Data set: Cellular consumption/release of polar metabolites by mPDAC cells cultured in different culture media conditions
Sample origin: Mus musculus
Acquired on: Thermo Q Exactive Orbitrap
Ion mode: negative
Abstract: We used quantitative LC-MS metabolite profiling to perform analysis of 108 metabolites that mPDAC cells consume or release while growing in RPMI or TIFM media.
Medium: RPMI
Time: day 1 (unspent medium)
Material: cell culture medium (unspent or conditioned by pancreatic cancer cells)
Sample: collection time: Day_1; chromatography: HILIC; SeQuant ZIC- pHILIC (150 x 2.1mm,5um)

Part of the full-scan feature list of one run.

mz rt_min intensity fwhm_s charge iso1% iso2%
167.853 8.78 3.4e4 7 - - -
406.905 8.78 2.9e4 34 - - -
293.893 8.78 2.5e4 24 - - -
294.891 8.78 1.9e4 25 - - -
167.022 8.80 1.8e5 12 - - -
233.108 8.80 6.5e4 8 - - -
216.020 8.80 5.8e4 8 - - -
212.052 8.80 5.6e4 16 - - -
277.966 8.80 5.1e4 33 - - -
156.945 8.80 4.8e4 13 - - -
155.948 8.80 4.6e4 29 - - -
187.093 8.80 4.5e4 10 - - -
358.883 8.80 3.6e4 29 - - -
204.915 8.80 2.0e4 33 - - -
142.052 8.80 1.9e4 23 - - -
380.865 8.80 1.8e4 13 - - -
188.941 8.82 1.1e5 34 - - -
258.984 8.82 7.8e4 11 - - -
94.984 8.82 7.7e4 17 - - -
166.959 8.82 5.7e4 45 - - -
134.974 8.82 3.7e4 31 - - -
159.558 8.82 3.6e4 5 - - -
398.876 8.82 3.3e4 10 - - -
294.906 8.82 2.8e4 33 - - -
120.013 8.82 2.3e4 6 - - -
376.894 8.82 1.9e4 27 - - -
238.004 8.84 2.1e5 11 - - -
236.006 8.84 2.1e5 12 - - -
410.839 8.84 8.6e4 13 - - -
260.982 8.84 7.2e4 11 - - -
408.842 8.84 6.9e4 12 1 21 -
80.012 8.84 6.0e4 12 - - -
184.969 8.84 4.0e4 34 - - -
638.226 8.84 3.5e4 10 - - -
176.819 8.84 2.5e4 16 - - -
269.018 8.84 2.1e4 5 - - -
105.001 8.86 8.3e4 98 - - -
178.817 8.86 4.4e4 8 - - -
275.937 8.86 2.6e4 29 - - -
251.065 8.88 1.0e5 14 - - -
138.989 8.88 8.2e4 67 - - -
334.858 8.88 5.5e4 12 - - -
214.785 8.88 5.2e4 6 - - -
216.782 8.88 4.7e4 8 - - -
90.972 8.88 3.5e4 39 - - -
223.070 8.88 3.0e4 7 - - -
212.787 8.88 2.6e4 5 - - -
127.898 8.88 2.5e4 7 - - -
218.780 8.88 2.5e4 5 - - -
215.783 8.88 2.3e4 5 - - -
114.020 8.88 1.9e4 10 - - -
181.073 8.90 3.8e4 8 - - -
213.786 8.90 3.6e4 5 - - -
638.213 8.90 3.0e4 23 - - -
261.000 8.90 2.9e4 8 - - -
211.788 8.90 2.0e4 5 - - -
314.851 8.92 7.8e4 12 - - -
312.853 8.92 6.1e4 12 - - -
180.928 8.92 2.8e4 5 - - -
85.203 8.92 1.9e4 19 - - -
256.881 8.94 2.1e5 14 - - -
168.838 8.94 1.1e5 8 - - -
163.114 8.94 5.8e4 95 - - -
94.985 8.94 3.9e4 8 - - -
98.974 8.96 2.1e5 6 - - -
170.834 8.96 1.7e5 12 - - -
176.906 8.96 1.6e5 12 - - -
174.908 8.96 1.4e5 14 - - -
169.835 8.96 1.4e5 11 - - -
167.838 8.96 1.2e5 13 - - -
172.831 8.96 1.0e5 11 - - -
269.903 8.96 7.1e4 12 - - -
442.869 8.96 4.7e4 11 - - -
208.905 8.96 4.6e4 10 - - -
174.830 8.96 4.0e4 11 - - -
199.956 8.96 3.0e4 17 - - -
270.900 8.98 1.9e5 10 - - -
290.908 8.98 1.2e5 13 - - -
201.078 8.98 1.0e5 7 - - -
165.020 8.98 1.0e5 14 - - -
346.881 8.98 6.6e4 14 - - -
159.846 8.98 6.0e4 8 - - -
161.843 8.98 5.5e4 12 - - -
662.391 8.98 4.8e4 10 - - -
191.058 8.98 4.1e4 5 - - -
198.081 9.00 1.9e5 12 - - -
164.841 9.00 1.6e5 8 - - -
338.031 9.00 1.0e5 11 - - -
149.047 9.00 6.1e4 10 - - -
137.893 9.00 5.3e4 5 - - -
166.837 9.00 5.3e4 10 - - -
129.057 9.00 5.1e4 7 - - -
201.115 9.00 4.9e4 13 - - -
133.955 9.00 4.7e4 10 - - -
163.841 9.00 3.2e4 7 - - -
113.226 9.00 2.8e4 7 - - -
98.964 9.02 2.2e5 18 - - -
366.889 9.02 1.7e5 14 1 20 -
162.844 9.02 1.5e5 8 - - -
273.103 9.02 1.5e5 10 - - -
